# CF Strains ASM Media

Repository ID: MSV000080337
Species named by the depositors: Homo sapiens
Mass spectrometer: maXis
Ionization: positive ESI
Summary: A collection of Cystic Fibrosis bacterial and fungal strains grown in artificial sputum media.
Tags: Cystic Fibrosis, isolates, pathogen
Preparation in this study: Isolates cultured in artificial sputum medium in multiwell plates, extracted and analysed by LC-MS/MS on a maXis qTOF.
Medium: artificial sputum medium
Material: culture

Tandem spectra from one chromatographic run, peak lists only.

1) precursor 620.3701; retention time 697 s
113.0634;361
114.0569;356
205.1248;392
264.2075;413
264.2686;727
280.2639;366
282.2916;340
362.3069;335
393.9543;345
457.2750;351
484.3902;418
573.3654;455
618.6013;544
620.3671;999

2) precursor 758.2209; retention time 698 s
184.0724;999
187.1180;100
221.0842;178
281.0532;112
285.0074;100
299.0607;388
355.0677;140
356.0688;131
359.0253;201
415.0378;181
429.0851;258
503.1076;165
551.4984;91
641.5070;98

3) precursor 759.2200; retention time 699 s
149.0457;92
184.0728;999
221.0854;86
222.0845;107
225.0405;87
281.0460;95
282.0443;107
283.0529;95
299.0600;187
359.0246;88
415.0364;112
430.0872;76
503.1028;95
756.5599;100

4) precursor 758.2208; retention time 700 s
146.9832;167
167.0547;237
184.0724;999
184.1137;182
221.0829;414
239.1104;155
240.0950;229
281.0503;142
299.0636;406
355.0713;212
359.0239;252
415.0362;221
503.1049;167
756.5543;233

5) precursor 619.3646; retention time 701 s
155.0629;328
200.0664;333
247.9676;251
264.2672;632
280.2614;261
338.3503;256
369.0055;319
389.2585;256
499.3942;265
583.5348;314
597.6650;328
604.4488;265
617.5138;400
619.3651;999

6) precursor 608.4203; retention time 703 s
216.9293;21
265.3114;25
282.2786;32
313.2723;22
333.3052;25
416.8068;21
533.5793;21
547.0670;26
565.9979;22
588.8920;23
596.7861;34
605.3846;31
606.3420;28
608.4200;999

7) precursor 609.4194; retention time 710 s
80.9467;336
88.0478;288
207.0946;253
235.1625;358
238.9300;235
261.1509;235
291.2153;227
331.2397;227
441.9929;253
489.3570;231
525.8610;244
606.2979;244
606.5400;235
609.4205;999

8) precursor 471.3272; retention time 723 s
214.1042;100
306.8161;83
323.1028;77
336.7943;100
347.3642;87
355.1393;128
369.3453;72
425.3068;89
427.2686;72
469.2084;87
469.3160;85
469.3823;75
469.4323;72
471.3302;999

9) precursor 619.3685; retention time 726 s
137.0652;271
185.1741;196
264.2708;423
265.2694;167
332.9389;158
352.9405;216
354.9750;181
358.3575;187
393.9728;150
455.9951;190
503.2669;187
559.5328;181
561.3163;155
619.3675;999

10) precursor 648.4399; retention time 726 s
87.0416;142
117.0940;159
157.1045;142
175.1297;182
215.0537;168
215.1412;315
264.2678;999
265.2707;224
282.2793;441
283.2726;161
314.1968;145
405.3048;135
577.5197;187
646.5658;166

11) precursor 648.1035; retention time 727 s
86.9972;119
186.1238;144
233.1705;121
242.2852;146
264.2681;999
273.1830;162
280.2607;174
282.2800;445
282.3091;115
331.2223;121
341.1945;113
351.2177;135
483.2340;115
593.3441;123

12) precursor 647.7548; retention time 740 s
89.0596;152
117.0873;203
186.1273;170
215.1435;182
243.2816;259
264.2687;999
265.2699;301
282.2786;675
349.3412;149
613.7395;161
629.5995;173
630.6153;236
632.6345;182
647.7546;189

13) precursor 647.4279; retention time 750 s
121.0986;162
264.2683;999
264.3282;142
265.2752;275
282.2799;191
284.2996;155
298.9601;131
441.0034;135
560.4957;175
632.6227;144
644.5891;200
645.4595;140
645.6055;144
647.4369;322

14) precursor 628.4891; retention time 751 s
133.0937;137
153.0496;128
157.1417;100
164.9284;111
216.9247;104
283.2645;128
382.3244;137
527.3434;106
556.0676;113
556.7709;113
559.2033;119
560.5010;999
561.5078;438
625.4030;104

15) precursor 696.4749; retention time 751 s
182.1165;116
186.1193;125
194.1944;105
203.1203;140
205.1140;130
316.2259;136
341.2085;145
378.7568;114
538.5979;112
560.4980;999
561.5070;261
599.4937;147
693.4611;119
694.5714;123

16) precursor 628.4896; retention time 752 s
115.0808;122
158.9688;102
337.2620;100
368.8495;115
403.0084;111
451.0073;133
481.0380;113
512.5900;133
560.5034;999
560.5905;250
561.5026;740
562.5370;111
585.5349;104
626.5825;104

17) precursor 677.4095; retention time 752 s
129.0566;191
181.0693;158
216.9188;149
264.2685;200
516.3458;158
519.3586;206
552.4460;155
560.5038;859
560.5790;155
561.5084;295
615.5820;152
658.6492;152
675.4438;203
677.4113;999

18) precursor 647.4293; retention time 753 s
200.1201;115
257.2531;124
264.2667;999
265.2710;206
280.2618;136
282.2789;189
292.3123;134
316.2051;148
478.9954;105
560.4994;190
561.4926;216
600.7751;115
630.6237;212
647.4342;400

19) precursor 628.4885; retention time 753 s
269.2409;66
291.2328;70
378.9433;59
462.4865;56
502.7281;65
559.6699;56
560.5007;999
561.5020;512
561.7222;74
562.5092;137
562.5187;76
563.6035;70
611.4640;56
611.5574;57

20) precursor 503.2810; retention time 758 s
68.9723;180
107.9649;115
124.0849;122
147.1173;129
161.1336;120
171.8173;131
173.1252;152
243.1112;136
353.1039;226
457.2738;226
458.2855;263
486.2914;138
500.9049;148
503.2812;999

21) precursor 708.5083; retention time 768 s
96.0930;90
184.0741;99
495.2632;517
496.2638;259
498.2739;93
551.3214;616
552.3328;269
607.1772;109
607.3907;999
608.3898;334
609.3950;167
663.4462;735
664.4564;293
665.4631;124

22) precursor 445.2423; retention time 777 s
96.0192;114
121.1007;112
134.9439;107
317.0819;110
341.1890;246
362.0885;132
375.2214;119
387.1906;153
394.8082;103
401.2447;103
414.1809;146
443.1344;105
443.3347;100
445.2402;999

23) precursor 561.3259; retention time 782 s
55.0100;117
139.0712;133
176.9728;130
179.1053;128
241.1407;146
281.2667;140
321.8172;117
339.1435;112
375.2129;112
420.3357;126
520.5761;124
530.9363;153
559.3830;495
561.3249;999

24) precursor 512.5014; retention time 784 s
80.9464;767
126.9823;941
128.0058;898
143.0122;999
177.1049;840
270.1568;811
283.2670;912
284.2664;782
285.8188;956
336.8008;854
341.8209;869
383.3150;739
509.5904;767
512.5026;869

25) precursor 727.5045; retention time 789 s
120.9634;35
164.0085;103
563.5071;47
666.4742;38
683.4570;54
685.4338;999
686.4365;485
687.4401;135
